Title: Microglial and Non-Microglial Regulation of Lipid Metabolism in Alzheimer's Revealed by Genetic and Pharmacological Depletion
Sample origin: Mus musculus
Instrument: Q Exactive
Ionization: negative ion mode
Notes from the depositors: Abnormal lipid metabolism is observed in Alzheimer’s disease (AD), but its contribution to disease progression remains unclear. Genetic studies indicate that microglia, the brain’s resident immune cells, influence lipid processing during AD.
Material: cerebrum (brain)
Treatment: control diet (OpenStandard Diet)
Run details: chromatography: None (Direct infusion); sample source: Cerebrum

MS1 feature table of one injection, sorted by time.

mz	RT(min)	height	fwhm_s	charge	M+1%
919.327	3.56	6.4e3	4	-	-
718.958	3.58	1.5e4	28	-	-
792.356	3.58	1.4e4	5	-	-
795.231	3.58	8.0e3	25	-	-
766.513	3.58	7.5e3	7	-	-
559.411	3.58	7.5e3	16	-	-
696.415	3.58	7.4e3	4	-	-
826.513	3.58	2.5e4	18	-	-
893.442	3.58	1.9e4	27	-	-
769.390	3.58	1.9e4	30	1	39
565.437	3.58	1.3e4	8	-	-
556.315	3.58	1.1e4	13	-	-
784.950	3.58	9.6e3	26	-	-
693.521	3.58	9.4e3	6	-	-
839.504	3.58	9.4e3	11	-	-
643.553	3.58	9.3e3	29	-	-
578.404	3.58	7.8e3	5	-	-
797.530	3.58	7.8e3	3	-	-
862.651	3.58	7.3e3	3	-	-
714.369	3.58	7.1e3	5	-	-
767.427	3.58	6.8e3	4	-	-
864.435	3.58	6.8e3	11	-	-
552.271	3.58	6.7e3	5	-	-
656.941	3.58	6.3e3	6	-	-
900.207	3.58	6.2e3	6	-	-
740.940	3.58	5.9e3	8	-	-
828.932	3.59	7.4e3	5	-	-
748.524	3.60	1.9e4	7	-	-
571.447	3.60	7.0e3	9	-	-
783.463	3.60	6.4e3	6	-	-
688.947	3.60	6.1e3	7	-	-
647.463	3.60	5.9e3	3	-	-
777.561	3.60	5.5e3	7	-	-
893.932	3.61	8.6e3	13	-	-
861.546	3.62	6.5e3	6	-	-
737.993	3.62	5.7e3	6	-	-
654.961	3.63	9.2e3	13	-	-
828.453	3.63	5.9e3	5	-	-
641.294	3.65	5.1e3	3	-	-
571.109	3.65	7.1e3	3	-	-
749.993	3.65	6.6e3	5	-	-
812.539	3.66	8.5e3	6	-	-
647.237	3.67	7.4e3	6	-	-
840.563	3.67	6.8e3	14	-	-
742.955	3.67	5.8e3	7	-	-
771.387	3.68	6.1e3	6	-	-
820.930	3.69	8.3e3	15	-	-
854.494	3.69	6.7e3	19	-	-
736.985	3.69	5.4e3	6	-	-
607.412	3.69	5.3e3	4	-	-
692.958	3.69	5.3e3	6	-	-
550.373	3.69	5.1e3	3	-	-
818.839	3.70	7.5e3	18	-	-
749.493	3.70	7.4e3	5	-	-
778.936	3.70	7.1e3	7	-	-
727.947	3.70	5.5e3	7	-	-
744.552	3.71	8.5e3	10	-	-
862.605	3.71	7.0e3	7	-	-
905.620	3.71	6.9e3	3	-	-
554.521	3.71	6.9e3	11	-	-
835.623	3.71	6.6e3	7	-	-
719.284	3.71	6.5e3	7	-	-
653.382	3.71	6.4e3	6	-	-
825.452	3.71	3.1e4	32	-	-
695.360	3.71	2.0e4	21	-	-
797.437	3.71	1.9e4	15	-	-
721.520	3.71	1.9e4	9	-	-
748.524	3.71	1.6e4	13	-	-
820.560	3.71	9.4e3	19	-	-
812.534	3.71	8.6e3	4	-	-
629.489	3.71	7.9e3	8	-	-
891.640	3.71	7.5e3	11	-	-
780.528	3.71	7.4e3	6	-	-
877.937	3.71	6.8e3	7	-	-
828.454	3.71	5.9e3	6	-	-
824.574	3.71	5.2e3	3	-	-
597.426	3.72	1.1e4	18	-	-
638.615	3.72	7.7e3	4	-	-
571.109	3.72	7.4e3	12	-	-
862.651	3.72	7.2e3	5	-	-
649.407	3.72	6.4e3	3	-	-
590.969	3.72	5.6e3	15	-	-
552.271	3.74	8.2e3	2	-	-
796.540	3.76	3.0e4	23	-	-
765.431	3.76	2.2e4	31	-	-
949.504	3.76	1.4e4	6	-	-
674.555	3.76	9.1e3	16	-	-
714.370	3.76	8.8e3	5	-	-
854.931	3.76	8.5e3	19	-	-
765.651	3.76	7.5e3	4	-	-
603.437	3.76	7.0e3	5	-	-
567.407	3.76	6.9e3	5	-	-
619.432	3.76	6.8e3	10	-	-
784.547	3.76	6.4e3	4	-	-
880.509	3.76	6.1e3	5	-	-
847.641	3.76	5.3e3	7	-	-
611.283	3.77	2.9e4	26	-	-
958.790	3.77	2.1e4	6	-	-
724.367	3.77	1.6e4	10	-	-
943.801	3.77	1.5e4	10	-	-
899.205	3.77	1.4e4	18	-	-
740.171	3.77	1.3e4	19	-	-
600.510	3.77	1.2e4	24	-	-
581.422	3.77	1.1e4	7	-	-
818.526	3.77	1.1e4	10	-	-
855.462	3.77	1.0e4	17	-	-
557.359	3.77	8.5e3	7	-	-
766.568	3.77	8.2e3	7	-	-
640.946	3.77	7.8e3	15	-	-
864.566	3.77	7.7e3	7	-	-
812.541	3.77	7.2e3	10	-	-
660.279	3.77	7.1e3	9	-	-
905.620	3.77	7.0e3	7	-	-
980.517	3.77	7.0e3	6	-	-
839.505	3.77	6.7e3	5	-	-
777.359	3.77	6.7e3	8	-	-
761.993	3.77	6.6e3	8	-	-
869.514	3.77	6.5e3	11	-	-
697.356	3.77	6.4e3	10	-	-
869.951	3.77	6.0e3	3	-	-
633.412	3.77	5.8e3	7	-	-
585.426	3.78	7.6e3	9	-	-
699.494	3.80	8.9e3	18	-	-
920.922	3.80	5.9e3	5	-	-
954.924	3.80	5.3e3	5	-	-
812.543	3.81	6.9e3	3	-	-
603.270	3.81	6.1e3	3	-	-
794.566	3.81	6.1e3	4	-	-
620.864	3.81	5.2e3	6	-	-
709.941	3.82	9.5e3	17	-	-
561.444	3.82	7.4e3	2	-	-
797.530	3.82	7.2e3	7	-	-
766.513	3.82	6.6e3	6	-	-
552.271	3.83	8.2e3	9	-	-
562.430	3.83	7.9e3	29	-	-
742.955	3.83	6.3e3	5	-	-
653.382	3.83	5.9e3	4	-	-
692.958	3.83	5.8e3	5	-	-
752.960	3.83	5.6e3	5	-	-
575.442	3.87	1.4e4	6	-	-
833.550	3.87	5.6e3	3	-	-
777.358	3.87	5.3e3	3	-	-
564.120	3.88	6.2e3	7	-	-
740.383	3.89	2.6e4	10	-	-
561.444	3.89	6.7e3	7	-	-
607.412	3.89	6.5e3	11	-	-
771.529	3.89	6.4e3	7	-	-
567.362	3.89	6.1e3	8	-	-
557.395	3.89	5.3e3	5	-	-
578.949	3.89	5.1e3	6	-	-
696.335	3.89	5.0e3	4	-	-
703.403	3.89	4.7e3	5	-	-
822.576	3.90	1.7e4	29	-	-
667.322	3.90	1.3e4	6	-	-
682.475	3.90	1.0e4	29	-	-
665.438	3.90	9.2e3	6	-	-
725.451	3.90	7.4e3	16	-	-
575.946	3.90	6.9e3	3	-	-
647.236	3.90	6.7e3	8	-	-
653.382	3.90	6.6e3	3	-	-
660.279	3.90	6.3e3	5	-	-
794.567	3.90	6.1e3	3	-	-
578.404	3.90	6.0e3	5	-	-
647.464	3.90	5.9e3	3	-	-
642.961	3.90	5.4e3	7	-	-
854.931	3.93	7.3e3	3	-	-
821.515	3.93	6.0e3	4	-	-
994.526	3.93	6.0e3	7	-	-
825.929	3.96	8.8e3	11	-	-
661.543	3.97	1.3e4	4	-	-
795.231	3.99	9.4e3	2	-	-
